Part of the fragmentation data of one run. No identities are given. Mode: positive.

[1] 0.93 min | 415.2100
{120.0744, 355}
{126.0542, 2642}
{137.0456, 895}
{138.0540, 2771}
{144.0673, 1425}
{155.0796, 381}
{166.0871, 1008}
{168.0633, 1353}
{186.0759, 1830}
{187.0739, 309}
{187.1066, 915}
{204.0872, 10000}
{205.0939, 910}
{250.1298, 5879}
{251.1351, 982}
{271.1763, 319}
{413.2112, 823}

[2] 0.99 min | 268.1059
{84.0779, 461}
{115.0350, 615}
{120.0797, 10000}
{121.0837, 911}
{131.0480, 663}
{135.0363, 426}
{136.0617, 9229}
{137.0462, 5986}
{139.0870, 379}
{152.0337, 438}
{152.0573, 3018}
{153.0475, 438}
{154.0091, 497}
{165.1059, 391}
{166.0317, 414}
{166.0865, 379}
{206.0787, 485}
{243.1429, 497}
{249.1345, 828}
{250.1280, 1172}
{255.8098, 402}
{268.1063, 5786}

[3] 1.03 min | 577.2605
{120.0797, 329}
{126.0548, 2274}
{138.0542, 701}
{144.0676, 608}
{145.0724, 315}
{166.0870, 908}
{168.0604, 329}
{186.0761, 3113}
{204.0504, 458}
{204.0866, 4829}
{205.0961, 365}
{219.1377, 551}
{228.0774, 322}
{250.1296, 10000}
{251.1351, 1102}
{327.1358, 372}
{366.1395, 787}
{373.3005, 358}
{412.1808, 2502}
{413.1881, 343}
{414.1902, 451}
{430.1576, 322}

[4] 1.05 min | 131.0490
{84.9587, 717}
{86.0947, 3987}
{88.9540, 359}
{102.0726, 469}
{102.9694, 690}
{103.0533, 10000}
{104.0589, 510}
{115.0201, 372}
{122.0919, 469}
{131.0481, 4373}

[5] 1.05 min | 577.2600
{126.0535, 1659}
{127.0588, 371}
{138.0546, 1006}
{144.0654, 804}
{168.0657, 333}
{182.0844, 302}
{186.0755, 2395}
{204.0883, 4763}
{205.0864, 509}
{250.1299, 10000}
{412.1826, 2527}
{413.1782, 339}
{575.3177, 352}

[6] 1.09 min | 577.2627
{120.0805, 742}
{126.0559, 3423}
{129.1087, 695}
{138.0535, 1971}
{144.0643, 1525}
{147.0775, 455}
{166.0885, 559}
{168.0624, 519}
{171.0768, 375}
{186.0769, 2386}
{204.0879, 5596}
{205.0890, 567}
{230.0787, 375}
{250.1300, 10000}
{251.1305, 1125}
{277.0618, 359}
{356.1483, 359}
{366.1413, 1683}
{412.1833, 1820}
{413.1906, 615}
{414.1902, 407}
{574.3156, 630}

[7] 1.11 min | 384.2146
{86.0953, 367}
{110.0707, 443}
{132.1027, 1722}
{134.0325, 329}
{166.0856, 893}
{173.1297, 1862}
{196.1478, 310}
{201.1302, 329}
{217.1565, 3413}
{218.1573, 735}
{219.1353, 10000}
{220.1376, 1077}
{223.1087, 386}
{384.2168, 342}

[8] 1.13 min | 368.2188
{86.0959, 856}
{101.0682, 599}
{116.0711, 481}
{120.0834, 952}
{132.1009, 4812}
{150.0549, 428}
{157.1319, 974}
{166.0873, 2203}
{171.0778, 588}
{186.0823, 417}
{188.0707, 449}
{189.0834, 417}
{203.1393, 10000}
{204.1417, 952}
{217.0836, 631}
{239.1160, 567}
{243.2130, 460}
{339.2258, 749}
{348.1403, 588}
{366.1343, 1294}
{366.1814, 492}
{366.2101, 1048}

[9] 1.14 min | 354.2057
{84.0784, 1395}
{110.0689, 989}
{112.0493, 651}
{120.0773, 1694}
{130.0840, 677}
{132.0994, 922}
{136.0753, 1626}
{143.1200, 4351}
{156.0792, 596}
{164.1189, 772}
{166.0901, 4485}
{167.0829, 664}
{182.0802, 786}
{187.1114, 732}
{188.0677, 3564}
{189.0715, 664}
{189.1230, 10000}
{189.1840, 610}
{190.1244, 1477}
{209.1434, 1125}
{237.1289, 1342}
{354.2094, 1450}

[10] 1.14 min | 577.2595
{126.0575, 1979}
{137.0472, 318}
{138.0548, 789}
{144.0640, 1516}
{167.0915, 339}
{168.0661, 1121}
{186.0748, 2450}
{204.0856, 3157}
{205.0889, 858}
{250.1296, 10000}
{251.1315, 609}
{366.1393, 1163}
{409.1240, 491}
{412.1864, 1758}
{413.1886, 637}
{416.2069, 395}
{430.1594, 374}
{574.3271, 748}

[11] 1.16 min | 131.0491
{84.9585, 687}
{86.0949, 4890}
{90.0327, 453}
{103.0531, 10000}
{104.0546, 734}
{105.0417, 438}
{117.0594, 438}
{118.9574, 312}
{131.0492, 6514}

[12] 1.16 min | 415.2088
{86.0976, 598}
{116.0682, 420}
{120.0799, 598}
{126.0549, 3169}
{137.0449, 2688}
{138.0537, 2502}
{144.0666, 1344}
{166.0876, 917}
{168.0627, 427}
{186.0773, 2083}
{187.0806, 699}
{204.0873, 8911}
{205.0854, 482}
{217.1548, 528}
{222.0478, 458}
{225.1225, 591}
{250.0508, 544}
{250.1294, 10000}
{253.1183, 528}
{313.1313, 404}
{379.1506, 583}
{413.1982, 839}

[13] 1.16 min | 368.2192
{86.0949, 630}
{132.1027, 2959}
{136.0788, 359}
{157.1382, 1029}
{166.0881, 641}
{167.0882, 647}
{203.1400, 10000}
{204.1432, 974}
{217.0843, 409}
{222.0494, 304}
{339.2184, 470}
{348.1937, 437}
{366.1425, 404}
{366.2046, 520}

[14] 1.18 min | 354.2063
{110.0715, 1746}
{120.0792, 3149}
{132.1009, 2089}
{136.0755, 1370}
{143.1190, 3789}
{144.0839, 508}
{166.0874, 3811}
{167.0747, 519}
{171.1143, 674}
{182.0815, 608}
{188.0700, 5425}
{189.0729, 1326}
{189.1223, 10000}
{190.1279, 1746}
{203.1076, 530}
{209.1430, 729}
{229.1618, 530}
{237.1360, 1945}
{244.1735, 552}
{347.1879, 519}
{352.1728, 751}
{352.1977, 674}

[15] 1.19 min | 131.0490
{84.0816, 379}
{84.9599, 747}
{86.0951, 4966}
{98.9617, 356}
{103.0533, 10000}
{104.0557, 678}
{112.9936, 471}
{131.0502, 5552}

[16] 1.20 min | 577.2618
{120.0753, 484}
{126.0570, 1360}
{138.0539, 502}
{144.0661, 1360}
{147.0817, 374}
{166.0847, 830}
{168.0646, 584}
{186.0768, 2418}
{204.0866, 6890}
{218.0849, 629}
{227.1030, 447}
{229.0925, 383}
{250.1290, 10000}
{251.1021, 484}
{251.1331, 1743}
{260.1557, 410}
{366.1471, 967}
{394.1976, 429}
{412.1821, 3176}
{574.3264, 593}
{575.2805, 420}
{575.3293, 903}

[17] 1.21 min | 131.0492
{86.0949, 3242}
{103.0533, 10000}
{131.0498, 4470}

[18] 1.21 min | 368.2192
{105.9525, 342}
{120.0790, 963}
{132.1033, 1945}
{136.0767, 588}
{147.1163, 316}
{157.1346, 1260}
{166.0596, 349}
{166.0858, 911}
{171.0821, 420}
{203.1414, 10000}
{204.0883, 362}
{204.1444, 2009}
{235.1133, 362}
{333.1013, 323}
{366.1784, 368}
{366.2168, 381}

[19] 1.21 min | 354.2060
{84.0779, 406}
{110.0690, 1625}
{120.0783, 629}
{121.0818, 398}
{132.1033, 565}
{136.0777, 693}
{143.1180, 2373}
{149.0569, 374}
{164.1165, 510}
{165.1511, 382}
{166.0839, 2078}
{167.0892, 478}
{171.1153, 724}
{188.0158, 366}
{188.0456, 526}
{188.0688, 3447}
{189.0738, 541}
{189.1244, 10000}
{190.1245, 390}
{209.1401, 613}
{237.1336, 645}
{252.0149, 342}

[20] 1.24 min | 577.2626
{120.0853, 503}
{126.0545, 3240}
{138.0531, 1615}
{144.0646, 1746}
{168.0664, 844}
{186.0801, 2532}
{187.0839, 430}
{189.1289, 503}
{204.0877, 7314}
{205.0889, 609}
{219.1340, 528}
{243.1343, 365}
{250.1294, 10000}
{251.1365, 706}
{258.1224, 373}
{268.9533, 349}
{316.0951, 406}
{412.1864, 1632}
{413.1860, 544}
{437.1240, 373}
{574.3345, 349}
{575.2816, 690}

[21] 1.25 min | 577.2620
{84.0419, 407}
{126.0540, 1776}
{127.0372, 368}
{136.0739, 469}
{138.0563, 939}
{144.0643, 1377}
{166.0889, 383}
{186.0767, 3154}
{201.1243, 360}
{204.0886, 5337}
{205.0920, 1025}
{206.0981, 352}
{225.1276, 376}
{250.1296, 10000}
{251.1347, 955}
{304.1395, 344}
{310.1275, 814}
{366.1424, 829}
{412.1853, 1987}
{413.1946, 602}
{574.3295, 540}
{575.2937, 415}

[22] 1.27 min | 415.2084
{120.0789, 584}
{126.0554, 3005}
{127.0456, 320}
{137.0455, 1697}
{138.0530, 1279}
{139.0541, 320}
{144.0637, 737}
{166.0854, 320}
{168.0649, 563}
{169.0690, 410}
{186.0771, 3289}
{187.0812, 556}
{187.1062, 682}
{199.1096, 424}
{204.0874, 7954}
{205.0915, 1259}
{211.1013, 362}
{227.1013, 376}
{250.1308, 10000}
{251.1390, 1064}
{253.0994, 730}
{413.1829, 362}

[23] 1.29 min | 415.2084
{120.0829, 902}
{126.0560, 2839}
{130.0859, 583}
{136.0772, 484}
{137.0449, 4214}
{138.0559, 858}
{144.0652, 1320}
{155.0868, 484}
{168.0654, 539}
{186.0766, 1826}
{187.1092, 1243}
{199.1028, 737}
{203.1053, 803}
{204.0874, 9780}
{205.0907, 1166}
{227.1032, 506}
{250.1287, 10000}
{251.1285, 737}
{252.1434, 572}
{277.0648, 506}
{413.1730, 506}
{413.2122, 1034}

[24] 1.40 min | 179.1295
{84.0796, 3645}
{86.0942, 10000}
{98.9721, 1060}
{102.9698, 805}
{104.0483, 1610}
{112.0728, 763}
{112.0850, 975}
{115.1245, 932}
{124.1110, 1102}
{129.0989, 2500}
{130.0672, 1780}
{132.0956, 805}
{133.0024, 975}
{133.0507, 1187}
{135.0624, 1271}
{135.1116, 1780}
{142.0346, 805}
{145.0837, 1102}
{147.1125, 3687}
{175.1434, 1356}
{176.0251, 847}
{179.1331, 2076}

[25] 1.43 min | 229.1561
{84.0780, 918}
{85.0359, 538}
{86.0948, 823}
{130.0884, 506}
{141.1016, 459}
{143.1157, 506}
{147.0004, 506}
{149.9943, 554}
{153.0396, 886}
{157.1362, 538}
{161.0448, 459}
{175.1206, 1028}
{184.0935, 649}
{184.1176, 490}
{185.1324, 443}
{212.1022, 506}
{213.1010, 696}
{214.1180, 538}
{219.1088, 443}
{220.1023, 522}
{223.1209, 443}
{229.1531, 10000}

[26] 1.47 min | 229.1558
{84.0792, 434}
{86.0944, 598}
{101.0740, 243}
{113.1084, 425}
{124.0730, 303}
{129.0995, 286}
{141.1079, 356}
{165.1547, 364}
{167.0066, 251}
{170.0608, 399}
{176.1182, 303}
{184.1013, 477}
{185.1172, 260}
{200.1367, 381}
{201.1268, 356}
{204.0574, 295}
{205.1415, 321}
{213.1177, 746}
{213.1656, 278}
{214.1582, 251}
{219.1164, 278}
{229.1567, 10000}

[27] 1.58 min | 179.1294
{84.0786, 2277}
{86.0953, 9775}
{87.0978, 998}
{88.8953, 364}
{110.0720, 364}
{129.1014, 2098}
{130.0879, 1791}
{132.0820, 588}
{135.1095, 345}
{144.0827, 429}
{147.1149, 2891}
{155.1190, 364}
{163.0882, 401}
{175.1208, 485}
{179.1297, 10000}

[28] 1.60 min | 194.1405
{84.0784, 1624}
{86.0951, 10000}
{87.1003, 475}
{120.0813, 723}
{120.9858, 544}
{130.0617, 574}
{130.0858, 1129}
{135.0438, 683}
{142.0962, 446}
{143.0987, 475}
{147.1114, 812}
{158.0566, 535}
{158.0948, 465}
{159.0956, 1188}
{164.9939, 555}
{166.0847, 475}
{172.1208, 1792}
{175.1189, 5811}
{176.1252, 723}
{185.1106, 594}
{186.1224, 683}
{194.1407, 6851}

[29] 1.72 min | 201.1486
{84.0793, 346}
{86.0951, 10000}
{87.0972, 343}
{110.0691, 559}
{116.0710, 313}
{130.0967, 331}
{158.0932, 457}
{175.1195, 2715}
{199.1824, 430}
{201.1490, 5415}

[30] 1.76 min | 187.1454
{84.0798, 2330}
{86.0948, 10000}
{87.0984, 413}
{129.1018, 1426}
{130.0846, 2627}
{131.0914, 579}
{132.0998, 423}
{147.1124, 3879}
{148.1165, 731}
{187.1460, 8350}

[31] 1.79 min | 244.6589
{84.0429, 2456}
{84.0790, 2834}
{86.0950, 6250}
{87.0998, 388}
{102.0548, 743}
{120.0818, 703}
{129.1015, 2264}
{130.0857, 5967}
{131.0902, 402}
{147.1132, 10000}
{148.1152, 986}
{169.1377, 395}
{175.1192, 931}
{185.1645, 569}
{187.1471, 844}
{197.1297, 3674}
{198.1338, 453}
{215.1413, 1044}
{217.1413, 533}
{225.1240, 1221}
{229.1199, 735}
{243.1408, 486}

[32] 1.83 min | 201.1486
{86.0948, 10000}
{116.0705, 493}
{156.1108, 630}
{158.0932, 828}
{175.1195, 4031}
{199.1806, 356}
{201.1487, 4490}

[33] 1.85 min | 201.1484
{84.0786, 356}
{86.0947, 10000}
{87.0982, 341}
{116.0707, 400}
{120.0787, 378}
{129.1037, 338}
{130.0935, 494}
{132.1035, 385}
{156.1161, 600}
{158.0929, 352}
{175.1187, 3721}
{176.1226, 356}
{199.1814, 469}
{201.1468, 4568}

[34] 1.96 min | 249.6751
{84.0791, 341}
{86.0950, 10000}
{87.0971, 372}
{116.0703, 399}
{129.1022, 877}
{130.0645, 450}
{130.0907, 602}
{136.0748, 2452}
{147.1119, 891}
{148.0995, 424}
{158.0945, 732}
{175.1190, 4331}
{176.1241, 519}
{199.1808, 7178}
{200.1861, 475}
{227.1766, 2778}
{228.1817, 735}
{231.1101, 424}
{232.0967, 860}
{240.1203, 721}
{248.1053, 716}
{248.1543, 685}

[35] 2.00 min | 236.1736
{84.0794, 1400}
{86.0951, 10000}
{87.0979, 529}
{101.1060, 352}
{129.1017, 1185}
{130.0860, 1761}
{147.1135, 4043}
{199.1813, 5640}
{200.1846, 771}
{226.1566, 1061}
{227.1760, 2419}
{228.1782, 506}
{236.1738, 1235}

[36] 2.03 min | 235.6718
{84.0791, 1051}
{86.0952, 10000}
{87.0989, 488}
{129.1021, 1337}
{130.0866, 612}
{147.1131, 2296}
{157.1355, 386}
{199.1817, 5527}
{200.1848, 510}
{209.1306, 347}
{226.1591, 1035}
{227.1760, 2319}
{228.1783, 500}
{234.1340, 555}

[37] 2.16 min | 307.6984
{84.0795, 7983}
{86.0954, 9116}
{110.0714, 2477}
{118.0870, 1952}
{120.0798, 4104}
{129.1012, 4502}
{136.0736, 2908}
{143.1168, 1469}
{171.1134, 1731}
{175.1201, 2937}
{197.1652, 1605}
{201.1263, 2803}
{205.1002, 1962}
{215.1408, 6694}
{229.1239, 1648}
{235.1628, 10000}
{242.1877, 1364}
{244.1632, 1678}
{249.1599, 3118}
{272.1742, 1448}
{306.1534, 2477}
{307.6949, 3977}

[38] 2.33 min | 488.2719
{86.0952, 2051}
{136.0746, 511}
{157.0998, 665}
{157.1338, 1249}
{185.0928, 1103}
{185.1307, 1442}
{201.1251, 486}
{203.1035, 505}
{215.1406, 10000}
{216.1431, 1455}
{243.1372, 696}
{258.1099, 521}
{272.1600, 719}
{284.1629, 492}
{302.1723, 3210}
{303.1762, 547}
{357.1812, 808}
{371.1915, 629}
{468.2837, 1097}
{478.7377, 486}
{486.2949, 6973}
{488.2734, 4287}

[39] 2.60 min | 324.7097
{84.0791, 1293}
{86.0949, 10000}
{87.0989, 844}
{110.0690, 1173}
{116.0717, 605}
{120.0813, 4392}
{129.1021, 1580}
{130.0873, 1059}
{147.1135, 1340}
{166.0611, 616}
{175.1196, 945}
{186.1259, 616}
{192.0720, 605}
{199.1814, 4453}
{200.1833, 856}
{204.1359, 3723}
{227.1757, 1765}
{261.1680, 569}
{275.1714, 2161}
{323.1574, 694}
{323.1789, 592}
{324.7084, 2173}

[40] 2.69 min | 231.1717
{86.0950, 4404}
{87.0984, 313}
{115.0794, 363}
{120.0892, 551}
{128.0689, 551}
{147.0419, 313}
{157.1359, 1865}
{158.1326, 300}
{160.1340, 10000}
{161.1354, 438}
{173.0745, 576}
{185.1282, 563}
{196.0781, 338}
{231.1730, 8037}

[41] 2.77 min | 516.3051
{86.0949, 1461}
{110.0716, 425}
{120.0795, 375}
{136.0741, 774}
{159.0912, 331}
{173.1297, 2208}
{201.1235, 1492}
{203.1041, 10000}
{204.1080, 726}
{215.1402, 599}
{229.1202, 319}
{229.1584, 517}
{285.1398, 455}
{286.1754, 463}
{314.2123, 793}
{316.1903, 710}
{513.2892, 735}
{514.2926, 1169}
{514.7921, 405}
{516.3039, 2900}

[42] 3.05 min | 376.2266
{86.0949, 1652}
{104.0519, 525}
{120.0811, 2329}
{129.1025, 319}
{132.1006, 504}
{169.1324, 331}
{172.1160, 1096}
{205.0999, 386}
{217.1381, 6255}
{218.1401, 713}
{219.1447, 361}
{229.1561, 2413}
{233.1669, 818}
{244.1091, 340}
{245.1330, 7842}
{245.1888, 1313}
{246.1363, 984}
{247.1416, 738}
{261.1609, 1194}
{263.1452, 353}
{279.1728, 440}
{376.2262, 10000}

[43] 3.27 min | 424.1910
{86.0950, 1736}
{116.0667, 556}
{120.0786, 1044}
{132.1001, 396}
{168.1370, 556}
{171.1194, 396}
{180.1031, 9829}
{181.1047, 1059}
{182.0791, 401}
{196.1325, 1301}
{201.1263, 469}
{229.1588, 459}
{253.1257, 382}
{277.1447, 392}
{303.1726, 10000}
{304.1768, 1625}
{309.1429, 411}
{330.6985, 421}
{422.1750, 605}
{422.2203, 430}
{422.2507, 440}
{424.1847, 750}

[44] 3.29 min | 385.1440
{86.0945, 2125}
{116.0693, 2422}
{120.0795, 1245}
{124.0761, 1315}
{126.0527, 660}
{129.1012, 598}
{136.0724, 522}
{146.1155, 635}
{180.1028, 10000}
{181.1067, 654}
{187.1015, 503}
{215.1394, 767}
{229.1178, 503}
{229.1581, 654}
{233.1671, 685}
{234.1467, 472}
{245.1306, 1251}
{254.1490, 579}
{273.1277, 459}
{303.1689, 8608}
{304.1730, 1132}
{383.2109, 554}

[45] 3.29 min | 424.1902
{86.0948, 3110}
{110.0696, 587}
{116.0661, 645}
{120.0799, 2465}
{124.0741, 1014}
{129.1018, 620}
{136.0753, 822}
{143.1197, 687}
{175.1186, 1056}
{180.1033, 9658}
{181.1057, 1257}
{229.1570, 972}
{261.1662, 612}
{293.1040, 763}
{303.1710, 10000}
{304.1741, 1810}
{305.1748, 595}
{312.1861, 645}
{330.6951, 654}
{422.1787, 687}
{422.2299, 1022}
{424.1866, 914}

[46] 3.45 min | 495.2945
{86.0948, 1255}
{120.0804, 5200}
{136.0756, 606}
{159.0956, 388}
{175.1193, 1244}
{201.1249, 1335}
{215.1390, 1044}
{219.1500, 3638}
{220.1527, 439}
{229.1161, 420}
{229.1563, 758}
{233.1654, 603}
{243.1381, 451}
{244.0940, 591}
{247.1447, 3523}
{271.1777, 390}
{357.1774, 451}
{360.2300, 558}
{445.7609, 685}
{446.2713, 347}
{492.2459, 409}
{495.2946, 10000}

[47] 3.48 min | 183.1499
{97.9688, 724}
{105.0343, 323}
{113.9631, 535}
{141.0329, 323}
{154.9411, 435}
{156.1398, 10000}
{157.1426, 502}
{159.9678, 1048}
{183.1515, 6899}

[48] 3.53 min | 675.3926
{86.0954, 1359}
{120.0816, 1172}
{136.0752, 854}
{161.0911, 1045}
{171.0773, 3496}
{189.0876, 1602}
{201.1236, 775}
{215.1394, 886}
{227.1770, 842}
{229.1555, 906}
{300.1204, 4521}
{318.1314, 5933}
{403.2249, 695}
{413.2050, 1073}
{431.2145, 3237}
{432.2154, 1295}
{544.2988, 4180}
{545.3001, 969}
{672.3572, 886}
{672.4166, 779}
{673.3868, 743}
{675.3928, 10000}

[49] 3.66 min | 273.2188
{86.0953, 5576}
{116.0722, 1036}
{127.0861, 2072}
{129.1032, 1036}
{130.0469, 2032}
{130.9593, 1116}
{144.0681, 1155}
{160.1321, 10000}
{165.1034, 1274}
{168.0580, 1075}
{192.1224, 1235}
{199.1097, 1195}
{199.1818, 4343}
{209.1166, 1036}
{227.0808, 1355}
{227.1801, 2151}
{228.1978, 1514}
{239.1657, 1036}
{255.1621, 1036}
{255.2422, 1116}
{256.7939, 1475}
{263.1798, 1155}

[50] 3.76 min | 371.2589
{86.0954, 1993}
{120.0823, 2327}
{147.1294, 1299}
{187.1477, 1268}
{212.0972, 1541}
{215.1400, 7100}
{216.1473, 1481}
{243.1163, 1360}
{253.1671, 1873}
{255.1778, 1571}
{274.1927, 1510}
{309.7008, 1329}
{317.2161, 1661}
{318.2278, 1420}
{335.2298, 1873}
{347.1561, 1389}
{348.8634, 1329}
{352.2251, 1450}
{353.2515, 2991}
{361.2026, 1571}
{369.2288, 10000}
{371.2617, 3867}

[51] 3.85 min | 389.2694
{86.0948, 1808}
{119.0843, 1224}
{121.0664, 988}
{123.0804, 988}
{130.0663, 1043}
{145.1054, 1488}
{183.1170, 1085}
{197.1332, 2003}
{201.1234, 1085}
{211.1487, 1168}
{227.1532, 1321}
{229.1606, 1029}
{235.1672, 1085}
{261.1639, 974}
{272.1702, 1029}
{335.2383, 1279}
{353.2514, 3506}
{354.2483, 1488}
{371.2623, 7607}
{372.2642, 1475}
{387.1955, 1364}
{389.2693, 10000}

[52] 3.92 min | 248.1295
{105.0703, 911}
{116.0696, 6826}
{117.0753, 839}
{132.0461, 341}
{133.0621, 413}
{136.1223, 341}
{141.0199, 398}
{141.1033, 384}
{159.0843, 356}
{173.0632, 341}
{174.0401, 498}
{187.0011, 327}
{192.0982, 441}
{201.1339, 441}
{202.0843, 384}
{202.1253, 1409}
{204.0687, 356}
{214.1046, 313}
{228.1262, 299}
{230.1213, 1110}
{239.2396, 455}
{248.1311, 10000}

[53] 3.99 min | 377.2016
{86.0940, 3218}
{99.0779, 4534}
{151.1147, 6006}
{153.9662, 1899}
{161.1348, 4224}
{163.1127, 1899}
{179.1427, 5698}
{184.1236, 1976}
{189.1134, 2131}
{207.1412, 1860}
{229.1529, 1783}
{259.2097, 2325}
{275.1971, 2637}
{277.2173, 7441}
{295.2289, 10000}
{303.1466, 1976}
{323.0990, 2249}
{353.1760, 2209}
{357.2101, 1938}
{357.2411, 2131}
{375.2201, 2325}
{375.2541, 3333}

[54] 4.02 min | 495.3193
{86.0950, 670}
{116.0680, 564}
{120.0791, 1167}
{126.0207, 400}
{130.0828, 338}
{136.0754, 415}
{156.1399, 328}
{184.0751, 1205}
{184.1340, 795}
{190.0937, 434}
{197.1308, 444}
{201.1272, 477}
{213.1246, 10000}
{214.1267, 800}
{228.1820, 304}
{229.1539, 424}
{283.2051, 347}
{312.1931, 564}
{480.2812, 381}
{493.2410, 313}

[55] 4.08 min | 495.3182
{86.0949, 875}
{112.1117, 356}
{116.0677, 1103}
{120.0798, 1208}
{156.1412, 461}
{184.0743, 688}
{184.1332, 671}
{185.1320, 397}
{197.1260, 461}
{199.1082, 484}
{213.1246, 10000}
{214.1271, 1348}
{223.1530, 455}
{227.1418, 367}
{233.1721, 374}
{261.1686, 356}
{307.1447, 455}
{312.1921, 933}
{451.1614, 379}
{480.2777, 362}
{492.2922, 543}
{495.3206, 805}

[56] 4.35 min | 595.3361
{86.0956, 2046}
{110.0697, 1531}
{122.0721, 1106}
{175.1210, 1227}
{199.1824, 1152}
{203.0665, 1848}
{209.0717, 1136}
{233.1602, 1091}
{271.1405, 1091}
{286.1064, 3228}
{287.1104, 1046}
{288.2092, 1484}
{343.1664, 1758}
{344.1733, 3789}
{345.1812, 1606}
{468.2456, 1046}
{470.2604, 1000}
{530.2812, 1061}
{576.3305, 1318}
{592.3224, 1682}
{593.3348, 5122}
{595.3396, 10000}

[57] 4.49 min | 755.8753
{86.0951, 8342}
{120.0788, 5032}
{130.0657, 3974}
{136.0753, 6620}
{145.0966, 4371}
{185.0871, 3575}
{187.1442, 3710}
{201.1309, 4371}
{213.0850, 6161}
{221.1264, 4171}
{249.1345, 3710}
{301.1689, 3710}
{330.1408, 4371}
{654.8174, 4239}
{702.3575, 4568}
{702.8401, 4239}
{752.3665, 7813}
{752.8784, 6026}
{753.2332, 4039}
{753.3974, 10000}
{753.8743, 3774}
{754.3679, 4968}

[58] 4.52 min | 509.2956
{120.0649, 862}
{133.0995, 832}
{175.1157, 965}
{185.1329, 903}
{213.1250, 10000}
{214.1302, 1478}
{337.2505, 903}
{355.2644, 5942}
{356.2610, 1171}
{371.2615, 852}
{373.2749, 4773}
{375.2813, 1099}
{391.2854, 1478}
{408.3099, 2290}
{409.3206, 1232}
{411.2542, 3953}
{413.2657, 6426}
{427.2431, 1109}
{429.2621, 2783}
{471.2431, 893}
{474.3216, 1058}
{506.2762, 1550}

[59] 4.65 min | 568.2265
{227.1723, 353}
{355.2630, 374}
{357.1779, 403}
{373.2683, 500}
{393.2155, 2003}
{411.2212, 4512}
{412.2231, 1163}
{429.2319, 3972}
{430.2420, 588}
{447.2447, 2869}
{448.2459, 1050}
{465.2462, 563}
{491.1686, 500}
{509.1855, 676}
{510.1872, 399}
{527.1995, 6211}
{528.2007, 1298}
{529.2031, 412}
{545.2086, 10000}
{546.2159, 2437}
{547.2051, 500}

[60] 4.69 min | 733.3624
{86.0952, 1434}
{155.0824, 547}
{166.0703, 533}
{186.0713, 560}
{205.0948, 861}
{215.1811, 765}
{261.1680, 560}
{262.1212, 888}
{268.1697, 765}
{285.1302, 601}
{337.2621, 806}
{345.1512, 942}
{355.2659, 10000}
{356.2691, 2720}
{373.2735, 9863}
{374.2803, 3074}
{399.2636, 1407}
{435.2589, 547}
{492.2345, 670}
{557.9506, 574}
{730.4540, 601}
{733.3575, 642}

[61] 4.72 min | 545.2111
{116.0689, 998}
{187.1481, 998}
{227.1850, 1111}
{355.2650, 1587}
{373.2404, 998}
{373.2773, 1473}
{409.1900, 1406}
{411.2158, 907}
{412.2236, 907}
{413.2169, 907}
{427.1928, 884}
{428.1996, 930}
{429.2314, 1587}
{429.2991, 2041}
{447.2486, 3220}
{451.3161, 1134}
{466.3456, 930}
{472.2690, 930}
{525.1781, 930}
{527.1976, 4875}
{528.2020, 2472}
{545.2083, 10000}

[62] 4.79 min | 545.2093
{133.1035, 2085}
{135.0784, 2333}
{159.1214, 2791}
{253.1945, 1696}
{355.2675, 3499}
{356.2712, 3499}
{373.2733, 2367}
{393.2165, 4204}
{411.2240, 6289}
{429.2347, 2402}
{429.3034, 10000}
{430.2977, 3569}
{447.2327, 4417}
{467.3359, 1696}
{509.1819, 1731}
{526.1584, 1908}
{527.2060, 5830}
{528.2039, 3816}
{542.2556, 1908}
{542.9395, 1943}
{543.1615, 1626}
{545.2115, 7808}

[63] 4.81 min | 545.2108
{144.0884, 1158}
{145.0993, 1103}
{355.2609, 2279}
{356.2619, 1672}
{373.2676, 1085}
{393.2810, 1121}
{397.3090, 1140}
{411.2893, 1912}
{415.3205, 974}
{427.2007, 1030}
{428.1940, 1011}
{429.2986, 10000}
{430.3190, 1875}
{431.3062, 1232}
{448.2531, 1213}
{468.3654, 1323}
{478.7173, 1103}
{526.2882, 1140}
{527.1893, 2610}
{542.8091, 1011}
{543.3195, 1765}
{545.2147, 7148}

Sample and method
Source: Mus musculus
Acquired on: maXis
Preparation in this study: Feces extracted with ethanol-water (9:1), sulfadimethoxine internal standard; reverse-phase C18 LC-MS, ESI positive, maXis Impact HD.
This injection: genotype: Iga knockout; time: 11 months; strain: C57Bl/6; antibiotics: none; health: obese no IgA; extract: ethanol-water (9:1); method: reverse phase C18, ESI positive, maXis Impact HD; treatment: high-fat diet; material: feces
Study: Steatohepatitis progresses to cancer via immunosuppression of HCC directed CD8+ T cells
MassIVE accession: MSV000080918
